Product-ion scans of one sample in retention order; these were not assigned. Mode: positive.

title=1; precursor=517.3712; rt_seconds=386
133.0995/0.02
139.1410/0.02
157.0997/0.02
159.1080/0.03
184.0770/0.06
227.1231/0.02
307.1389/0.02
358.7310/0.03
365.2003/0.02
373.2808/0.03
461.3140/0.02
469.2909/0.02
473.2980/0.03
477.3386/0.02
496.7431/0.02
497.3299/0.02
497.9978/0.02
514.3516/0.04
515.2419/0.02
515.3312/0.06
515.3749/0.15
517.3700/1.00
$$$$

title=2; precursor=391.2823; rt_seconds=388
79.0622/0.04
97.1030/0.05
99.0795/0.05
151.1202/0.04
165.0964/0.03
205.1945/0.04
217.0250/0.04
223.2059/0.04
277.1663/0.05
277.2144/0.04
291.9420/0.04
313.2780/0.05
355.2575/0.04
356.2595/0.04
357.1881/0.05
371.1959/0.06
372.1209/0.04
375.3236/0.06
378.2370/0.04
380.2633/0.05
389.2671/0.21
391.2807/1.00
$$$$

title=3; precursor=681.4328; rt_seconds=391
115.0223/0.04
165.0936/0.03
183.1148/0.04
215.1009/0.03
221.1647/0.04
309.1951/0.03
321.2309/0.03
341.2768/0.03
355.2188/0.03
367.1339/0.03
433.3008/0.04
491.3098/0.04
493.3275/0.04
495.3420/0.03
503.2383/0.03
663.4258/0.04
678.3082/0.03
678.3664/0.03
678.4285/0.07
679.4093/0.10
679.4467/0.09
681.4384/1.00
$$$$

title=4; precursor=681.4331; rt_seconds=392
95.0839/0.05
162.1482/0.03
175.1102/0.03
184.0682/0.04
215.1433/0.03
219.0735/0.03
384.2582/0.03
386.2632/0.04
391.2894/0.06
407.3317/0.04
462.2398/0.03
470.2638/0.03
491.3054/0.03
493.3305/0.06
528.3228/0.03
647.4509/0.03
667.4616/0.03
678.4171/0.07
678.4639/0.04
679.3580/0.03
679.4357/0.13
681.4354/1.00
$$$$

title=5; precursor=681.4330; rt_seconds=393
161.0952/0.03
184.0730/0.06
188.0302/0.02
239.1788/0.02
271.2343/0.03
277.0926/0.02
305.2485/0.02
321.2385/0.05
322.2355/0.03
363.1915/0.02
381.2483/0.03
493.3239/0.04
494.3309/0.03
548.0383/0.03
661.4254/0.03
663.4316/0.03
678.4815/0.03
679.3497/0.03
679.4098/0.06
679.4397/0.09
679.4880/0.04
681.4326/1.00
$$$$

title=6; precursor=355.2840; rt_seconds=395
93.0702/0.11
95.0473/0.07
95.0839/0.13
96.0904/0.07
109.0971/0.12
147.1158/0.10
149.1302/0.10
161.0658/0.08
179.1854/0.07
197.1660/0.09
198.1840/0.09
203.1684/0.07
235.2079/0.13
239.2015/0.08
291.2730/0.07
296.2542/0.07
319.2578/0.10
320.2892/0.09
328.2022/0.08
337.2735/0.11
338.2692/0.13
355.2808/1.00
$$$$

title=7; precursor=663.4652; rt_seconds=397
85.0998/0.04
133.0892/0.04
167.1076/0.04
184.0725/0.15
313.2634/0.04
319.1968/0.05
328.1743/0.04
337.2552/0.06
363.2519/0.04
365.2944/0.05
378.2402/0.06
379.2106/0.04
455.3047/0.04
461.2963/0.04
477.3072/0.04
489.2282/0.04
505.3239/0.04
628.2132/0.04
660.4144/0.08
661.3727/0.12
661.4293/0.12
663.4667/1.00
$$$$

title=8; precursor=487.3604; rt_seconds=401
135.1149/0.02
151.0623/0.03
162.1432/0.02
163.1499/0.03
173.1219/0.03
173.1470/0.04
199.1174/0.03
220.1387/0.02
413.3731/0.03
427.3614/0.04
436.3248/0.03
443.3416/0.03
447.2852/0.03
467.3198/0.06
469.3798/0.05
471.3454/0.03
471.4540/0.03
472.3578/0.03
481.1882/0.02
484.3098/0.05
485.3204/0.10
487.3553/1.00
$$$$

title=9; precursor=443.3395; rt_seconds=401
121.0997/0.03
129.0689/0.03
133.1029/0.03
145.1005/0.02
150.1365/0.02
159.1177/0.06
173.1236/0.03
177.1656/0.02
182.9454/0.03
191.1065/0.02
199.1381/0.02
217.1704/0.03
237.1583/0.02
271.2049/0.03
324.2854/0.03
399.3144/0.03
400.3144/0.03
425.3076/0.03
427.3533/0.03
441.3386/0.12
441.4056/0.03
443.3412/1.00
$$$$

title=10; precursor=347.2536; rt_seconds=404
81.0708/0.04
105.0689/0.05
121.0957/0.07
133.0992/0.04
134.1087/0.05
145.1009/0.04
147.1168/0.10
162.9962/0.04
177.1397/0.04
183.2136/0.04
197.0940/0.05
199.0502/0.07
255.0301/0.05
259.1149/0.04
271.1283/0.04
285.1522/0.04
303.1761/0.04
303.2281/0.06
305.1364/0.04
324.9263/0.05
328.2436/0.05
347.2548/1.00
$$$$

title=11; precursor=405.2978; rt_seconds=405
110.9998/0.02
112.9861/0.03
123.0744/0.02
126.0633/0.03
135.1179/0.03
137.1302/0.02
147.0819/0.03
149.0196/0.03
175.0893/0.02
177.1222/0.03
245.1432/0.03
263.1230/0.02
269.2016/0.03
299.2301/0.03
363.3183/0.03
385.3188/0.03
387.2865/0.06
388.3143/0.04
389.2664/0.04
403.2805/0.05
403.3282/0.04
405.2982/1.00
$$$$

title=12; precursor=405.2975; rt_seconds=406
81.0771/0.03
95.0527/0.03
95.0824/0.03
96.0852/0.02
107.0871/0.04
109.1004/0.05
133.0990/0.03
159.1022/0.02
177.1630/0.04
248.2462/0.03
274.1451/0.03
349.7475/0.03
351.2898/0.02
384.2308/0.02
385.2002/0.02
387.2908/0.04
389.3582/0.03
391.3511/0.04
403.2502/0.03
403.2846/0.07
403.4472/0.03
405.2963/1.00
$$$$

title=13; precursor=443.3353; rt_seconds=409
107.0841/0.04
119.0804/0.04
135.1262/0.04
137.0585/0.05
147.1186/0.04
173.0925/0.10
187.1118/0.05
187.1418/0.05
188.1196/0.04
191.1037/0.12
192.1054/0.05
213.1269/0.08
271.2053/0.04
381.2777/0.04
407.3264/0.11
423.3224/0.05
425.3426/0.25
426.3369/0.06
427.3194/0.06
441.2840/0.07
441.3487/0.11
443.3376/1.00
$$$$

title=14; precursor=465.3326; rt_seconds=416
85.1001/0.05
107.0882/0.06
221.1135/0.05
313.2767/0.04
405.3359/0.04
413.3366/0.04
416.3299/0.06
417.3571/0.04
419.3623/0.06
427.3322/0.04
429.3368/0.09
431.3506/0.06
444.3527/0.04
445.3277/0.04
446.3010/0.05
447.3734/0.04
451.3172/0.06
462.3336/0.06
462.3630/0.05
463.3341/0.22
463.3740/0.17
465.3338/1.00
$$$$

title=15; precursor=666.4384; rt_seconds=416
127.0734/0.06
149.0919/0.09
177.1308/0.05
177.1931/0.07
184.0718/1.00
245.1392/0.07
249.1500/0.06
270.3164/0.06
289.1420/0.06
337.1810/0.06
369.2205/0.15
387.2422/0.09
479.3846/0.06
629.5134/0.05
649.4217/0.07
650.4620/0.06
663.4364/0.22
663.5559/0.06
663.9155/0.06
664.4092/0.08
664.4814/0.06
666.4338/0.57
$$$$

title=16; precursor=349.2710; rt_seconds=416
99.0799/0.07
119.0820/0.07
134.9839/0.05
135.1105/0.05
145.0937/0.05
149.1371/0.06
173.1341/0.06
175.1464/0.06
188.9838/0.06
192.1819/0.05
242.1191/0.05
243.1452/0.08
253.0882/0.06
268.0943/0.05
275.2803/0.07
301.2779/0.06
327.1556/0.11
328.1595/0.11
331.2963/0.05
334.2068/0.06
347.2958/0.05
349.2731/1.00
$$$$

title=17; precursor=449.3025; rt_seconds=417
109.0997/0.03
121.0997/0.04
125.0988/0.03
125.1290/0.03
141.1625/0.02
147.0819/0.03
179.1048/0.03
215.1444/0.03
219.1187/0.02
291.2714/0.03
351.2417/0.02
387.3304/0.03
415.3470/0.03
429.2921/0.02
429.3420/0.03
429.3753/0.05
431.3588/0.03
433.3193/0.03
433.3626/0.03
446.3311/0.08
447.3101/0.27
449.3055/1.00
$$$$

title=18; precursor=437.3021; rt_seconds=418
95.0831/0.05
121.0998/0.08
133.1036/0.07
135.1176/0.05
137.1355/0.05
141.0953/0.04
149.1342/0.05
183.1173/0.04
203.1819/0.03
311.2009/0.04
312.2038/0.06
323.2650/0.04
381.2411/0.04
405.3360/0.05
417.3268/0.07
419.3478/0.08
421.3255/0.04
422.3265/0.04
422.3744/0.04
435.2792/0.10
435.3324/0.14
437.3044/1.00
$$$$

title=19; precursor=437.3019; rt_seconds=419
109.1015/0.05
119.0904/0.09
137.0936/0.07
137.1302/0.06
163.1511/0.05
183.1113/0.05
189.1659/0.06
205.0838/0.05
213.1639/0.07
231.1731/0.06
311.2243/0.06
399.3276/0.06
401.3182/0.05
403.3207/0.07
405.3635/0.07
417.3415/0.10
419.3023/0.08
419.3709/0.07
421.3321/0.10
435.2847/0.12
435.3444/0.15
437.3044/1.00
$$$$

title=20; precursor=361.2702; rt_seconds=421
95.0846/0.07
97.1003/0.04
102.0498/0.04
104.0642/0.03
109.0647/0.05
115.0734/0.04
137.0997/0.05
147.1094/0.05
163.0043/0.06
215.1370/0.03
221.1197/0.04
259.1655/0.05
261.1530/0.04
299.2873/0.03
313.2232/0.04
321.2369/0.05
324.3157/0.03
332.2364/0.04
340.7078/0.04
345.2971/0.05
359.2225/0.03
361.2736/1.00
$$$$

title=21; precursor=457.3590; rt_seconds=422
119.0843/0.04
123.1172/0.05
185.1316/0.05
215.1408/0.03
285.2080/0.03
369.3174/0.06
377.3208/0.04
395.3297/0.03
411.3305/0.04
421.3472/0.06
425.3371/0.05
437.3383/0.07
438.3477/0.06
439.3576/0.10
443.3509/0.05
455.3525/1.00
457.3524/0.45
$$$$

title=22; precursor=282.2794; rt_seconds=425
83.0840/0.10
85.0620/0.10
85.0989/0.15
97.0998/0.16
100.0756/0.14
107.0801/0.13
110.1034/0.08
111.0775/0.12
112.1214/0.09
117.0673/0.08
125.1293/0.12
175.1532/0.13
203.0975/0.12
208.0858/0.10
221.2340/0.08
243.2308/0.16
245.2306/0.16
247.2505/0.09
248.2472/0.09
254.2539/0.10
265.2533/0.15
282.2821/1.00
$$$$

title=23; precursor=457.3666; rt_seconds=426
81.0711/0.03
121.1026/0.03
159.1140/0.05
161.1315/0.05
173.1309/0.05
175.1461/0.04
193.1555/0.04
215.1426/0.07
215.1821/0.03
395.3358/0.04
403.3299/0.04
419.3238/0.03
421.3479/0.35
422.3542/0.08
437.3417/0.09
439.3571/0.55
440.3610/0.13
441.2981/0.03
441.3619/0.05
455.3506/1.00
$$$$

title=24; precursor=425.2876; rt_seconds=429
85.1003/0.03
119.0875/0.01
123.0851/0.02
123.1141/0.01
175.1503/0.02
187.1080/0.01
189.1260/0.01
205.1944/0.01
339.2677/0.01
340.2729/0.01
349.2990/0.01
373.3501/0.02
381.3127/0.01
389.3461/0.02
390.2922/0.01
407.3578/0.03
409.3081/0.02
410.3185/0.01
411.3441/0.02
423.2854/0.08
423.3644/0.02
425.2867/1.00
$$$$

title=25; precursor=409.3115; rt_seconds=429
83.0844/0.05
95.0857/0.06
123.1208/0.04
131.0869/0.05
133.0841/0.04
137.1307/0.04
149.0570/0.07
173.0988/0.04
177.1181/0.04
189.1693/0.04
205.0901/0.04
235.1761/0.04
269.1203/0.05
269.2271/0.05
323.2650/0.05
333.3387/0.04
389.3029/0.07
389.3424/0.06
391.3260/0.11
407.3131/0.11
407.3493/0.09
409.3104/1.00
$$$$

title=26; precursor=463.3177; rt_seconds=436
146.1017/0.09
223.1438/0.11
229.1206/0.08
267.2112/0.13
333.2516/0.09
337.3426/0.08
341.3144/0.09
349.1977/0.08
367.3410/0.09
391.2720/0.09
407.3155/0.08
415.3488/0.10
421.3050/0.08
426.3520/0.10
427.3334/0.11
431.3500/0.09
442.3518/0.08
443.3640/0.17
447.3343/0.10
460.3424/0.17
461.3331/0.78
463.3231/1.00
$$$$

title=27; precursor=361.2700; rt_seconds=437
95.0845/0.04
119.0836/0.03
121.1012/0.03
128.0723/0.04
128.9643/0.03
149.1236/0.03
162.0889/0.03
199.1491/0.03
205.1998/0.07
225.0346/0.03
231.1363/0.05
249.1852/0.03
283.0998/0.05
317.3170/0.03
325.2004/0.03
325.2872/0.03
328.0089/0.03
344.2639/0.03
347.2967/0.03
351.2585/0.03
359.2202/0.04
361.2699/1.00
$$$$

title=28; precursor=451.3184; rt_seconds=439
135.1179/0.03
149.1345/0.05
161.1326/0.04
179.1773/0.04
189.1594/0.03
201.1612/0.03
213.1295/0.04
219.2187/0.03
367.2657/0.03
409.3040/0.06
413.3407/0.04
415.3515/0.03
417.3765/0.03
431.3047/0.03
431.3553/0.04
433.3807/0.09
435.3471/0.04
436.3468/0.05
449.2478/0.03
449.3063/0.37
449.3620/0.28
451.3188/1.00
$$$$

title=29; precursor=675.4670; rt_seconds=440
135.1182/0.06
157.0884/0.07
175.1306/0.06
184.0708/0.07
185.1178/0.06
192.1450/0.07
211.1401/0.06
249.2131/0.06
323.1954/0.06
353.2262/0.07
401.2637/0.06
417.2620/0.06
451.3161/0.07
480.2932/0.08
583.4027/0.07
639.4967/0.06
655.5082/0.06
659.5036/0.08
672.4396/0.09
673.4273/0.15
673.4716/0.15
675.4675/1.00
$$$$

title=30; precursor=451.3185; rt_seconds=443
95.0806/0.01
97.0996/0.01
137.0909/0.01
149.0948/0.02
183.1014/0.01
203.1783/0.01
217.1266/0.01
249.1727/0.01
371.2627/0.01
387.3694/0.01
407.3313/0.01
408.3335/0.02
412.2419/0.02
417.3767/0.02
431.3408/0.01
433.2991/0.02
434.2928/0.01
435.3320/0.02
435.4002/0.02
437.3404/0.07
449.3230/0.05
451.3187/1.00
$$$$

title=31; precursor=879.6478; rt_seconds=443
439.3192/0.06
447.3083/0.03
447.3442/0.06
449.3225/0.09
451.3173/1.00
452.3221/0.32
453.3213/0.05
463.3236/0.03
875.5655/0.05
879.6456/0.27
$$$$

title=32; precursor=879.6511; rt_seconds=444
401.2998/0.13
402.3043/0.07
423.2981/0.04
433.3310/0.05
439.3143/0.04
447.3489/0.13
448.3034/0.03
448.3457/0.05
449.3297/0.11
449.3673/0.05
450.3230/0.04
451.3189/1.00
452.3202/0.27
453.3256/0.05
461.3239/0.04
463.3360/0.04
469.3316/0.06
477.3430/0.04
875.5694/0.06
876.5714/0.04
877.5751/0.06
879.6489/0.21
$$$$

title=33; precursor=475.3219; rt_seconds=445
121.1034/0.04
147.0843/0.03
161.0587/0.04
189.1628/0.05
271.1647/0.03
283.2618/0.08
299.1457/0.04
367.3417/0.03
397.3102/0.04
409.3462/0.05
413.3417/0.09
427.3532/0.05
437.2971/0.03
441.3395/0.06
455.3429/0.08
456.3450/0.03
457.3232/0.09
459.3523/0.04
472.3741/0.05
473.3229/0.21
473.3624/0.35
475.3231/1.00
$$$$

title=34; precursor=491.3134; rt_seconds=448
81.0701/0.03
197.1966/0.04
203.1762/0.06
213.1135/0.07
215.0193/0.05
234.1527/0.03
269.1934/0.03
285.2053/0.03
344.2489/0.03
347.2024/0.03
364.7189/0.04
412.2675/0.03
451.3237/0.03
452.3191/0.04
453.3331/0.05
465.3436/0.04
468.7766/0.03
470.3561/0.06
471.3448/0.06
488.3812/0.06
489.3524/0.38
491.3152/1.00
$$$$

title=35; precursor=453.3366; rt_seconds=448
98.9830/0.49
109.1018/0.10
111.1146/0.14
123.0784/0.11
133.1018/0.10
149.1309/0.13
181.0845/0.07
191.1413/0.08
205.1193/0.07
205.1595/0.09
227.1099/0.08
297.1847/0.20
365.2827/0.09
381.3137/0.08
395.3356/0.08
435.3210/0.56
436.3276/0.16
437.3410/0.55
438.3493/0.17
439.3533/0.10
451.3195/0.85
453.3315/1.00
$$$$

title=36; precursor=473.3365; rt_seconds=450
95.0878/0.10
120.9692/0.07
133.1037/0.08
159.1195/0.10
217.1913/0.07
233.0908/0.07
245.2266/0.10
249.0854/0.13
361.2097/0.14
412.3216/0.07
425.3458/0.08
426.3453/0.09
435.3262/0.10
437.3379/0.09
452.3238/0.07
453.3411/0.21
455.3087/0.08
455.3716/0.09
457.3477/0.10
470.3481/0.14
471.3600/1.00
473.3431/0.90
$$$$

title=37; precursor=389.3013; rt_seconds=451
76.0403/0.04
85.1022/0.05
93.0672/0.05
105.0695/0.03
109.0994/0.07
121.0631/0.04
121.1040/0.04
152.0685/0.04
167.1088/0.04
216.1461/0.03
242.2095/0.03
271.1701/0.04
313.3072/0.04
315.3015/0.03
332.1567/0.05
350.7686/0.03
357.3011/0.04
369.2816/0.03
381.7589/0.03
387.3166/0.03
389.3034/1.00
$$$$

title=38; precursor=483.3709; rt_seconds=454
81.0735/0.09
83.0844/0.14
85.1101/0.08
95.0839/0.12
121.1019/0.08
125.0931/0.17
170.0917/0.08
171.1029/0.08
174.1374/0.10
193.0441/0.08
203.1482/0.10
244.1478/0.08
247.1709/0.08
271.1795/0.08
332.2097/0.08
339.2775/0.09
435.3058/0.10
439.3772/0.08
480.3062/0.08
480.3399/0.12
481.2802/0.11
481.3575/1.00
$$$$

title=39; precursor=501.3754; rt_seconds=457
95.0850/0.08
113.1298/0.05
125.0953/0.19
131.0407/0.05
143.1104/0.06
163.0703/0.05
189.1089/0.15
227.1255/0.44
228.1284/0.16
245.1372/0.35
246.1400/0.11
286.1756/0.05
313.2707/0.37
314.2711/0.12
441.3231/0.05
459.3257/0.06
483.3696/1.00
484.3715/0.18
498.8563/0.05
499.3625/0.20
499.4309/0.06
499.8538/0.06
$$$$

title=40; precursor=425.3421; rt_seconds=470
122.1158/0.03
133.1006/0.03
137.1352/0.03
147.1192/0.03
149.0938/0.03
149.1322/0.04
161.1271/0.03
179.1415/0.02
185.1309/0.03
189.1629/0.05
203.1808/0.03
206.2019/0.03
215.1813/0.02
287.2012/0.02
369.3151/0.03
387.3455/0.02
405.3285/0.03
407.3336/0.04
409.3569/0.02
423.3213/0.03
423.3700/0.03
425.3432/1.00
$$$$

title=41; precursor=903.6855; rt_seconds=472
441.3731/0.13
442.3758/0.04
459.3251/1.00
459.3834/0.03
460.3266/0.41
461.3403/0.04
463.3363/0.05
465.3453/0.05
467.3551/0.04
473.3267/0.04
491.3208/0.03
505.3538/0.03
901.6628/0.03
903.6755/0.06
$$$$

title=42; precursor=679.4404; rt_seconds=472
125.0969/0.08
147.1163/0.05
184.0721/0.15
266.2598/0.04
267.1531/0.05
291.2120/0.04
311.2836/0.05
368.2614/0.04
421.3360/0.04
423.1985/0.06
476.3037/0.04
491.3249/0.08
503.3403/0.04
507.2952/0.04
659.4467/0.04
661.4651/0.04
662.4466/0.04
663.4901/0.04
676.4449/0.07
676.5071/0.07
677.4249/0.26
679.4402/1.00
$$$$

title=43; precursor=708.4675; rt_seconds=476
168.1102/0.05
176.8465/0.05
179.1020/0.06
184.0747/0.11
185.0720/0.07
216.0819/0.06
278.1603/0.05
341.2180/0.05
359.2661/0.07
419.2196/0.07
447.3434/0.06
519.3734/0.06
635.3969/0.07
689.4910/0.06
702.8789/0.05
704.5049/0.10
705.4528/0.45
705.9870/0.15
706.4053/0.06
706.4706/0.39
706.5283/0.07
708.4630/1.00
$$$$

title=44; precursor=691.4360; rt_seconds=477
155.1050/0.05
159.0555/0.06
163.0726/0.04
184.0703/0.05
192.1451/0.04
209.0823/0.11
227.1245/0.04
248.2059/0.04
257.0023/0.04
340.9420/0.04
409.2590/0.04
435.1981/0.17
437.2372/0.04
503.3340/0.08
505.3509/0.17
664.9409/0.04
687.4539/0.06
687.9647/0.04
688.4999/0.09
689.4598/0.19
689.4981/0.22
691.4392/1.00
$$$$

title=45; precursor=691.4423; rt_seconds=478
171.0931/0.04
172.1055/0.04
175.1511/0.04
184.0638/0.06
211.0975/0.05
278.1185/0.04
389.2304/0.04
435.2019/0.06
437.2346/0.04
483.3687/0.04
503.3051/0.04
503.3421/0.09
504.3309/0.05
505.3526/0.16
506.3552/0.07
653.4574/0.04
688.4505/0.06
689.3635/0.05
689.4366/0.17
689.4758/0.13
689.5082/0.18
691.4395/1.00
$$$$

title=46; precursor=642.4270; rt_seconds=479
133.0873/0.07
137.0569/0.05
147.0379/0.04
155.0993/0.06
166.1249/0.05
185.1186/0.04
199.1246/0.04
203.1616/0.04
227.1256/0.06
391.2477/0.04
393.1254/0.05
393.3723/0.06
427.3378/0.05
623.4542/0.06
631.4420/0.08
638.8823/0.06
639.4676/0.11
639.5667/0.05
639.9432/0.12
640.4560/0.15
640.6766/0.05
642.4208/1.00
$$$$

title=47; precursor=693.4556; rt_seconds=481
171.1012/0.04
184.0723/0.03
189.1137/0.02
204.1871/0.02
211.0923/0.04
219.1254/0.02
227.1255/0.02
415.2546/0.02
437.2150/0.10
438.2178/0.02
438.2585/0.02
483.3903/0.02
504.3363/0.02
505.3483/0.08
506.3549/0.05
679.4910/0.02
690.4055/0.02
690.4619/0.03
690.5406/0.04
691.4424/0.10
691.5054/0.12
693.4557/1.00
$$$$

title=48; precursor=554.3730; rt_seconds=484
86.9448/0.06
109.0454/0.06
111.0824/0.05
114.0791/0.05
133.0885/0.07
161.0966/0.05
174.1193/0.05
177.1083/0.06
253.2480/0.06
256.2653/0.06
269.1729/0.05
273.1094/0.10
336.2489/0.05
438.2980/0.06
455.3697/0.05
476.3061/0.05
485.7812/0.07
537.4229/0.06
551.3908/0.36
552.3669/0.06
552.4548/0.05
554.3732/1.00
$$$$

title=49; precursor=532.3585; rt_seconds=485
79.0660/0.05
99.0814/0.05
115.1154/0.06
117.0905/0.08
131.0930/0.05
147.1101/0.05
175.1289/0.08
229.1486/0.06
230.0386/0.05
233.1767/0.11
379.1831/0.07
393.2039/0.08
395.2256/0.06
396.2272/0.06
406.2788/0.07
511.4173/0.06
517.3851/0.05
529.3944/0.21
529.5986/0.05
530.3536/0.09
530.3911/0.10
532.3575/1.00
$$$$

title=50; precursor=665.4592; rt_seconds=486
108.0878/0.04
121.1071/0.03
159.1159/0.03
184.0746/0.13
212.1636/0.03
244.1774/0.03
265.1194/0.03
271.2244/0.04
363.2533/0.03
369.2378/0.04
409.2166/0.03
410.2154/0.04
423.3637/0.03
438.1099/0.03
477.3531/0.07
478.3440/0.03
481.3892/0.06
505.3474/0.04
651.4919/0.05
662.4748/0.08
663.4487/0.16
665.4595/1.00
$$$$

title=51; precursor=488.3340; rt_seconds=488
149.1317/0.11
173.0796/0.13
212.1289/0.09
215.0712/0.09
216.0681/0.10
233.1156/0.68
235.1316/0.37
251.1283/0.10
276.1594/0.09
289.1979/0.10
303.2242/0.09
387.3880/0.11
404.2308/0.10
447.3050/0.10
451.3146/0.10
467.3944/0.10
471.3864/0.11
477.3410/0.11
485.4377/0.16
486.3212/0.10
486.3587/0.12
488.3333/1.00
$$$$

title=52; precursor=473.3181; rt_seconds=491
152.1566/0.05
173.0377/0.04
173.0866/0.03
205.1417/0.04
238.1170/0.03
249.0664/0.32
250.0742/0.06
254.1269/0.04
305.1295/0.61
306.1299/0.05
361.1939/0.76
362.1970/0.15
363.1870/0.06
371.3499/0.04
413.3368/0.03
417.2555/0.66
418.2547/0.14
439.3471/0.06
470.3713/0.10
470.4068/0.07
471.3466/0.12
473.3193/1.00
$$$$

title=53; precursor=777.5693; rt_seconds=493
86.0589/0.02
99.0789/0.03
157.1182/0.04
166.1296/0.03
184.0749/0.04
214.1331/0.03
233.1743/0.02
303.1848/0.03
305.1967/0.03
329.1459/0.02
331.1825/0.04
385.4660/0.03
437.7691/0.04
478.4026/0.03
484.8406/0.03
485.2896/0.03
773.5215/0.03
773.5535/0.04
774.5052/0.03
774.5554/0.03
775.5167/0.11
777.5697/1.00
$$$$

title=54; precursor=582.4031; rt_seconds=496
115.1107/0.05
117.0905/0.03
126.0816/0.03
141.1651/0.02
142.0802/0.04
151.0737/0.02
155.0854/0.03
211.1411/0.02
214.1634/0.03
268.2587/0.03
297.2395/0.03
303.2088/0.03
330.1419/0.03
341.1672/0.03
349.9691/0.03
377.3862/0.02
484.3909/0.04
517.0513/0.03
558.0095/0.03
579.4215/0.04
580.4747/0.04
582.4016/1.00
$$$$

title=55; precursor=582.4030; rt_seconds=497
107.0828/0.04
115.1096/0.03
121.1031/0.03
131.0753/0.03
133.0824/0.08
193.0626/0.03
199.0530/0.05
211.1288/0.04
220.0757/0.04
241.1819/0.04
243.1717/0.06
282.2853/0.04
295.2204/0.04
305.1714/0.03
347.9499/0.05
373.2254/0.04
409.3523/0.04
558.0197/0.09
579.4085/0.05
579.4820/0.07
580.4432/0.07
582.3988/1.00
$$$$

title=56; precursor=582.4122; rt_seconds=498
87.0552/0.49
119.0884/1.00
121.0559/0.52
133.0885/0.67
135.1031/0.54
141.0928/0.46
149.0951/0.52
179.1248/0.46
183.1736/0.62
187.1409/0.43
272.2025/0.87
316.9898/0.44
330.2490/0.43
339.1320/0.61
387.2791/0.48
424.3797/0.43
442.1649/0.44
455.3464/0.44
579.3348/0.56
579.4246/0.44
579.4726/0.97
580.4594/0.80
$$$$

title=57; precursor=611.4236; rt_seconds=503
115.1109/0.06
153.0722/0.05
167.1127/0.06
263.0802/0.04
279.0551/0.08
285.2532/0.05
301.1823/0.05
326.3104/0.05
329.2295/0.16
357.2788/0.06
371.2538/0.05
411.4071/0.04
524.9992/0.05
570.2966/0.05
597.4599/0.04
608.3082/0.04
608.4042/0.07
608.4614/0.05
609.3777/0.41
609.4417/0.06
609.4902/0.05
611.4286/1.00
$$$$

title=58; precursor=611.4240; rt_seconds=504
107.0865/0.02
134.1086/0.03
170.1216/0.03
218.1973/0.02
227.2391/0.03
230.1073/0.02
279.0615/0.03
329.2338/0.08
365.1693/0.05
374.2513/0.02
409.1987/0.03
411.3610/0.03
424.3686/0.03
429.3763/0.04
453.3379/0.02
458.3011/0.03
593.3936/0.03
608.4411/0.04
608.7383/0.03
609.3778/0.44
609.4301/0.03
611.4266/1.00
$$$$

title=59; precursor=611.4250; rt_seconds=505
101.0962/0.02
215.1493/0.03
231.1749/0.02
272.1923/0.02
279.0623/0.07
329.1895/0.02
329.2316/0.06
361.2137/0.02
368.2076/0.03
373.2455/0.03
423.3727/0.05
424.3670/0.05
443.2254/0.02
558.0162/0.03
570.3318/0.02
600.9409/0.03
608.3935/0.02
608.4461/0.03
609.3762/0.19
609.4505/0.07
609.4929/0.03
611.4260/1.00
$$$$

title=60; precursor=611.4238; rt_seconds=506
105.0646/0.03
115.1146/0.05
145.1009/0.03
173.1552/0.04
175.1273/0.03
243.1791/0.02
267.1978/0.04
279.0554/0.03
323.0873/0.02
329.2305/0.05
330.2383/0.03
409.1869/0.03
423.3643/0.07
592.4867/0.03
608.3624/0.02
608.4141/0.02
608.4748/0.03
609.3021/0.03
609.3734/0.33
609.4418/0.03
609.5219/0.02
611.4283/1.00
$$$$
